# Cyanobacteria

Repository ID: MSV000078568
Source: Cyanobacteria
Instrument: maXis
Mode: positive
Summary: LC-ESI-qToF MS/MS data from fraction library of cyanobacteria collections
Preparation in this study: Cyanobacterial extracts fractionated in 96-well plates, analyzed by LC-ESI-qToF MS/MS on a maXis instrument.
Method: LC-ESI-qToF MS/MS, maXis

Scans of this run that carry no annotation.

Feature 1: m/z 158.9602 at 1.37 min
peakList = [(147.0045, 1575), (146.0064, 5620), (137.9999, 1947), (137.0020, 2279), (125.0078, 1243), (117.0025, 1215), (116.9757, 912), (116.0042, 10000), (106.9986, 7129), (97.9947, 5581)]

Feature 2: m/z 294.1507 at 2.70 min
peakList = [(294.1527, 10000), (278.1339, 1411), (276.1473, 1936), (255.0415, 1250), (234.9864, 1996), (202.9255, 1049), (200.9627, 1492), (179.1053, 1290), (155.0522, 1230), (97.0160, 1049)]

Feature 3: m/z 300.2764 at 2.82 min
peakList = [(300.2783, 10000), (261.1801, 612), (239.2336, 640), (238.9790, 653), (220.9338, 1102), (186.9262, 735), (180.0492, 707), (141.1446, 612), (140.1416, 1251), (137.1714, 612)]

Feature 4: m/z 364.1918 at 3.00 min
peakList = [(364.1941, 5879), (334.1640, 936), (333.1718, 3250), (332.1670, 10000), (289.1542, 859), (251.1091, 1487), (242.1114, 650), (138.0658, 705), (137.0614, 991), (97.0108, 1013)]

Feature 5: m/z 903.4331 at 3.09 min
peakList = [(487.1960, 1864), (486.1949, 4087), (485.2001, 1984), (484.1927, 10000), (483.1778, 1812), (482.1769, 4741), (468.1814, 1904), (466.1837, 3289), (450.1540, 2211), (434.1502, 1652)]

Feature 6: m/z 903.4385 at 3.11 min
peakList = [(486.1890, 2620), (485.1936, 2440), (484.1920, 10000), (483.1810, 2391), (482.1783, 5781), (466.1821, 1364), (450.1541, 1600), (373.1135, 1403), (371.1024, 1581), (369.0906, 1354)]

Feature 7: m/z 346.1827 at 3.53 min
peakList = [(346.1807, 10000), (344.1006, 922), (276.0799, 1243), (265.8393, 942), (199.1190, 1042), (171.1122, 1503), (150.0452, 942), (140.0549, 2004), (128.9560, 1082), (105.0647, 902)]

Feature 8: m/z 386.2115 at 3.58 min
peakList = [(382.9233, 5698), (369.1957, 5376), (367.2098, 5591), (356.2084, 10000), (344.9311, 6021), (334.8703, 6128), (248.8966, 5376), (210.1152, 6772), (149.1078, 5376), (117.0680, 5161)]

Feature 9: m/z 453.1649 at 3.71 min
peakList = [(453.1675, 10000), (383.8976, 598), (374.9195, 671), (354.8618, 659), (329.8994, 732), (236.1223, 610), (228.1026, 646), (216.0884, 695), (195.8742, 634), (142.0223, 646)]

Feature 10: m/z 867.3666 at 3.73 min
peakList = [(772.2196, 436), (729.7210, 402), (705.6914, 445), (546.8571, 402), (456.1764, 453), (455.1699, 1121), (454.1718, 2104), (453.1683, 10000), (450.2425, 471), (437.1944, 633)]

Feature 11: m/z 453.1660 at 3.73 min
peakList = [(453.1666, 10000), (440.1520, 335), (419.2371, 358), (400.0324, 324), (385.0374, 306), (377.0036, 289), (321.0063, 283), (237.0684, 289), (160.1186, 370), (153.0315, 277)]

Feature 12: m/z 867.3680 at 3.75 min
peakList = [(754.4103, 520), (543.7715, 486), (460.8366, 486), (458.1745, 498), (455.1683, 1459), (454.1681, 2195), (453.1659, 10000), (449.1371, 600), (438.2039, 758), (437.1960, 1663)]

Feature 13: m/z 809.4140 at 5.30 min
peakList = [(439.1744, 1469), (438.1707, 4717), (437.1739, 2410), (436.1706, 10000), (357.1117, 2209), (356.1180, 1191), (355.1140, 4072), (323.1245, 1046), (321.1251, 1448), (309.1288, 831)]

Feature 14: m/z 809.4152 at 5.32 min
peakList = [(439.1712, 1273), (438.1720, 5493), (437.1797, 3376), (436.1713, 10000), (357.1126, 2013), (356.1152, 1097), (355.1155, 4006), (323.1242, 1285), (321.1228, 1851), (309.1282, 1370)]

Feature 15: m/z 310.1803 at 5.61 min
peakList = [(310.1808, 10000), (308.2912, 1027), (304.1052, 959), (260.9267, 1119), (258.8636, 1027), (258.1180, 1027), (239.0617, 1096), (163.9391, 1438), (135.0471, 1073), (134.9755, 1210)]

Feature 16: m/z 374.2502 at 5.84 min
peakList = [(374.2495, 10000), (372.2123, 930), (372.1610, 1189), (342.2244, 1021), (340.2169, 1189), (326.2089, 930), (304.9178, 900), (277.9283, 778), (192.0799, 717), (96.0813, 960)]

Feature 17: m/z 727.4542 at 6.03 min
peakList = [(727.4603, 10000), (695.8986, 552), (663.2513, 448), (652.2060, 467), (596.8331, 419), (489.7882, 552), (455.8181, 467), (435.2062, 438), (157.0861, 428), (90.9810, 476)]

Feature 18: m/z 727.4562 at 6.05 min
peakList = [(727.4597, 10000), (725.3957, 468), (675.7027, 345), (633.3902, 361), (606.2489, 384), (489.0001, 345), (391.2291, 361), (184.1044, 338), (158.9625, 445), (117.0963, 361)]

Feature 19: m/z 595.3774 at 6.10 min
peakList = [(595.3818, 10000), (592.2427, 564), (538.9291, 645), (519.4854, 591), (407.2867, 617), (268.0963, 591), (259.9536, 698), (231.1129, 631), (166.0663, 550), (155.0623, 631)]

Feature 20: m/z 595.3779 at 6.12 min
peakList = [(595.3815, 10000), (580.0189, 599), (509.2689, 1493), (471.4901, 491), (452.7983, 511), (350.0855, 462), (187.0792, 442), (183.1070, 521), (176.1772, 609), (174.0465, 560)]

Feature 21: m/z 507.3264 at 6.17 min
peakList = [(507.3271, 10000), (487.3112, 857), (428.0444, 1014), (373.2032, 1014), (351.0537, 822), (290.9337, 804), (186.0922, 944), (171.0621, 839), (113.0548, 839), (101.0882, 927)]

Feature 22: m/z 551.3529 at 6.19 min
peakList = [(551.3538, 10000), (548.4645, 282), (486.7972, 311), (477.2281, 299), (476.9977, 287), (466.2491, 425), (340.2116, 518), (226.9521, 471), (156.0798, 305), (144.0624, 299)]

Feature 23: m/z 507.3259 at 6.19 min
peakList = [(507.3273, 10000), (476.0897, 743), (451.3078, 770), (421.2074, 919), (415.8009, 757), (342.8831, 784), (294.1529, 905), (241.1122, 743), (224.1116, 1203), (155.0677, 973)]

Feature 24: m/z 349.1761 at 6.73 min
peakList = [(349.1760, 10000), (347.2200, 1220), (347.1888, 692), (327.6663, 667), (294.8851, 616), (288.9413, 667), (279.0741, 616), (270.3134, 629), (266.0957, 654), (157.9103, 742)]

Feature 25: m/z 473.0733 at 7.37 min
peakList = [(473.0732, 764), (471.0730, 1752), (422.7743, 780), (290.9995, 1179), (282.1180, 828), (247.0356, 764), (205.0746, 812), (204.0756, 1799), (203.0691, 10000), (130.1567, 732)]

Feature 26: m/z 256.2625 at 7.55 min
peakList = [(256.2638, 10000), (239.9369, 401), (214.9148, 364), (213.1125, 386), (211.9838, 350), (208.9838, 401), (178.9886, 379), (170.0111, 364), (116.1068, 408), (97.1103, 343)]

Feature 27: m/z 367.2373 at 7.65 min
peakList = [(367.2391, 10000), (365.1949, 363), (350.1629, 347), (338.1177, 864), (326.2137, 335), (311.1259, 374), (310.1216, 517), (284.9130, 330), (156.1379, 479), (116.0526, 440)]

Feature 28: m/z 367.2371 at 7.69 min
peakList = [(367.2354, 9590), (338.1150, 10000), (329.1269, 3391), (327.2275, 3508), (325.2156, 3391), (310.1237, 8770), (281.1226, 4270), (271.0468, 3391), (256.2731, 3333), (87.9298, 3743)]

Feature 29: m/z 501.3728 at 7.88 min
peakList = [(501.3767, 10000), (499.3801, 707), (486.2364, 806), (439.4353, 691), (435.8838, 773), (419.1607, 724), (411.2730, 707), (309.1133, 938), (226.9524, 1316), (140.0539, 674)]

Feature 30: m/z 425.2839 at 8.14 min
peakList = [(425.2887, 10000), (423.2771, 1803), (393.3973, 822), (380.8863, 875), (379.8577, 839), (351.8265, 839), (306.0484, 857), (288.7215, 1107), (159.1131, 804), (131.0824, 822)]

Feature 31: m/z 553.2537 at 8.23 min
peakList = [(553.2531, 10000), (551.3367, 838), (550.4572, 892), (536.9991, 874), (508.8124, 874), (498.5038, 856), (416.8653, 801), (200.0328, 801), (184.8940, 874), (89.8795, 947)]

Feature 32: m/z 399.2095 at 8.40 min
peakList = [(399.2128, 10000), (397.7046, 330), (372.2399, 280), (369.2470, 311), (356.1407, 318), (307.9530, 355), (307.8622, 274), (300.1552, 293), (166.0639, 274), (134.1769, 274)]

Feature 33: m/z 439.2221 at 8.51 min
peakList = [(439.2222, 1060), (437.2946, 1292), (334.1528, 2583), (325.1582, 994), (324.1484, 3096), (236.0741, 3328), (235.0713, 10000), (227.1360, 1126), (187.0411, 960), (131.0871, 1027)]

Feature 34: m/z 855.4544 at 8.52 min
peakList = [(441.2323, 899), (440.2270, 3076), (439.2255, 10000), (334.1566, 1974), (325.1521, 1445), (324.1474, 1715), (309.1204, 723), (236.0782, 1530), (235.0731, 6626), (229.0794, 1891)]

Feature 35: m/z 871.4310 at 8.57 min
peakList = [(774.8677, 952), (659.3314, 916), (622.7172, 1005), (457.2015, 2155), (456.2042, 7881), (455.2017, 10000), (341.1367, 1382), (340.1197, 3501), (251.0453, 4004), (226.9496, 1868)]

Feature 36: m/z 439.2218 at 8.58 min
peakList = [(439.2175, 1882), (335.1579, 957), (334.1498, 2006), (325.1521, 1219), (324.1486, 5679), (292.1983, 941), (253.0735, 972), (236.0751, 2222), (235.0739, 10000), (230.0883, 1204)]

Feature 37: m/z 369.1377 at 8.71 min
peakList = [(339.2003, 2490), (338.1929, 10000), (286.1606, 1674), (272.1501, 1245), (218.0992, 1219), (190.0714, 1245), (178.0673, 4331), (164.0570, 1219), (153.0626, 1141), (152.0514, 2010)]

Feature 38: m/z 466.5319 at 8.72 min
peakList = [(466.5332, 10000), (443.1677, 735), (430.7909, 689), (421.3424, 689), (403.8829, 643), (373.8107, 689), (341.7783, 797), (246.0695, 766), (232.9253, 659), (135.0978, 643)]

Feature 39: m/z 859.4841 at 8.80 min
peakList = [(770.8671, 728), (443.2467, 1240), (442.2412, 2345), (441.2386, 6025), (439.2269, 1172), (340.1379, 1078), (325.1521, 1011), (324.1475, 5430), (236.0797, 1914), (235.0738, 10000)]

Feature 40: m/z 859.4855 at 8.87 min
peakList = [(443.2421, 1339), (442.2406, 2300), (441.2383, 9858), (439.2183, 2126), (340.1363, 1118), (325.1505, 1953), (324.1466, 4299), (236.0770, 1559), (235.0706, 10000), (158.9648, 1024)]

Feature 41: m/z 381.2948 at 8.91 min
peakList = [(381.2971, 10000), (379.3310, 1157), (379.2883, 893), (351.2785, 717), (315.2108, 688), (313.6792, 659), (261.9086, 688), (243.9557, 688), (234.1305, 688), (191.1656, 864)]

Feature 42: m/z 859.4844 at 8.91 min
peakList = [(442.2424, 2805), (441.3051, 1295), (441.2395, 10000), (439.2278, 1241), (340.1347, 1925), (325.2361, 989), (324.1491, 4658), (236.0732, 1456), (235.0728, 6313), (226.9539, 1565)]

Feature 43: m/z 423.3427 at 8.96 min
peakList = [(423.3434, 10000), (372.7418, 779), (358.0688, 637), (288.9214, 1338), (262.8910, 649), (254.1172, 637), (214.9053, 610), (210.1326, 714), (199.0148, 662), (105.0686, 688)]

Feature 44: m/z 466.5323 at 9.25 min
peakList = [(466.5332, 10000), (464.3341, 293), (463.3654, 255), (424.1129, 288), (397.8860, 293), (341.8925, 277), (332.9432, 272), (297.7935, 255), (242.2811, 250), (164.9164, 261)]

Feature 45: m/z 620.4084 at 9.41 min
peakList = [(620.4114, 10000), (618.4246, 1571), (617.9215, 725), (602.6188, 710), (473.3283, 801), (381.2594, 710), (356.9143, 725), (273.1514, 695), (261.1129, 786), (232.1232, 906)]

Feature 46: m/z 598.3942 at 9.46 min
peakList = [(598.3981, 10000), (595.9194, 840), (594.8171, 679), (588.3981, 840), (489.8015, 634), (430.9190, 1121), (355.1829, 663), (261.1003, 663), (213.0918, 885), (158.9625, 649)]

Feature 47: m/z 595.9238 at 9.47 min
peakList = [(587.9155, 6089), (587.3848, 6523), (546.6862, 5942), (456.8471, 6230), (355.7946, 6377), (320.8607, 10000), (269.0159, 7681), (235.1239, 9277), (226.9529, 5942), (163.1145, 7393)]

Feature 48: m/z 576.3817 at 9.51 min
peakList = [(576.3846, 10000), (573.4230, 956), (540.9912, 991), (521.8192, 956), (371.1072, 1716), (250.1830, 1097), (243.1471, 1168), (226.9451, 956), (208.1326, 1239), (166.0815, 920)]

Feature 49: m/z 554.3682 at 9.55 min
peakList = [(554.3687, 10000), (552.7578, 794), (547.3478, 837), (543.3740, 766), (441.2898, 723), (299.1662, 723), (288.9383, 823), (240.8965, 752), (195.1013, 823), (146.0908, 737)]

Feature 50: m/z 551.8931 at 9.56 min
peakList = [(544.8735, 7459), (543.8878, 8981), (543.4111, 10000), (539.9834, 9321), (510.9747, 7459), (505.1967, 8472), (468.8018, 7799), (369.2200, 7629), (305.1859, 8132), (226.9566, 9321)]

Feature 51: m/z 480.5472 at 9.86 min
peakList = [(480.5496, 10000), (443.8004, 818), (381.2950, 764), (357.8729, 818), (324.0837, 800), (288.9171, 818), (278.8542, 818), (270.3194, 891), (243.2894, 764), (141.0492, 800)]

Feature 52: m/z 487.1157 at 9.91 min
peakList = [(485.1226, 1896), (485.0439, 850), (439.1402, 1520), (294.9268, 833), (218.1014, 1078), (188.1043, 866), (173.1176, 1912), (172.1151, 10000), (153.9938, 883), (116.0518, 2712)]

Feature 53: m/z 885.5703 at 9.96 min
peakList = [(527.1942, 629), (496.3036, 3601), (495.5621, 836), (495.3022, 10000), (494.5646, 2581), (414.2682, 1610), (413.2657, 3601), (226.9548, 568), (205.7853, 568), (191.0941, 578)]

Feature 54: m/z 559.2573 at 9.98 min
peakList = [(559.2638, 878), (445.1867, 1097), (444.1850, 3235), (361.1909, 515), (357.1107, 1355), (356.1138, 2644), (355.1082, 10000), (288.9238, 1050), (282.8942, 954), (216.9149, 468)]

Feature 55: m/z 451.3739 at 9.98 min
peakList = [(451.3773, 10000), (414.2795, 879), (413.2674, 2668), (381.2905, 556), (348.7796, 467), (314.8338, 456), (301.1348, 467), (288.9314, 445), (243.9393, 445), (207.0947, 512)]

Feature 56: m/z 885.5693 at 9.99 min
peakList = [(497.3103, 1130), (496.3093, 1648), (495.5631, 1111), (495.2992, 10000), (494.5628, 5117), (438.1844, 1207), (414.2652, 1322), (413.2573, 1858), (410.4721, 2031), (226.9589, 1935)]

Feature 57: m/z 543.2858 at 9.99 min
peakList = [(475.0257, 840), (429.2061, 1102), (428.2128, 2421), (413.2673, 898), (413.2044, 986), (340.1375, 1609), (339.1343, 10000), (328.1098, 913), (316.6609, 870), (306.8952, 855)]

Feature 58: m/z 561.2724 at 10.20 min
peakList = [(561.2791, 1294), (559.3689, 3103), (558.4361, 1400), (446.1925, 1595), (444.1839, 7197), (357.1090, 2039), (356.1139, 2217), (355.1109, 10000), (288.9201, 2269), (226.9455, 1223)]

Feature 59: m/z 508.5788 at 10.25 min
peakList = [(508.5799, 10000), (492.5484, 1696), (463.3156, 991), (389.2368, 1190), (372.7971, 1079), (352.8471, 1101), (306.8987, 969), (226.9504, 1013), (171.0612, 1079), (158.9629, 991)]

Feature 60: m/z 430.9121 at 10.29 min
peakList = [(364.9861, 734), (362.9189, 946), (320.8689, 1044), (314.0658, 767), (296.8084, 685), (226.9501, 10000), (207.0913, 718), (196.1055, 750), (187.8607, 718), (158.9648, 1305)]
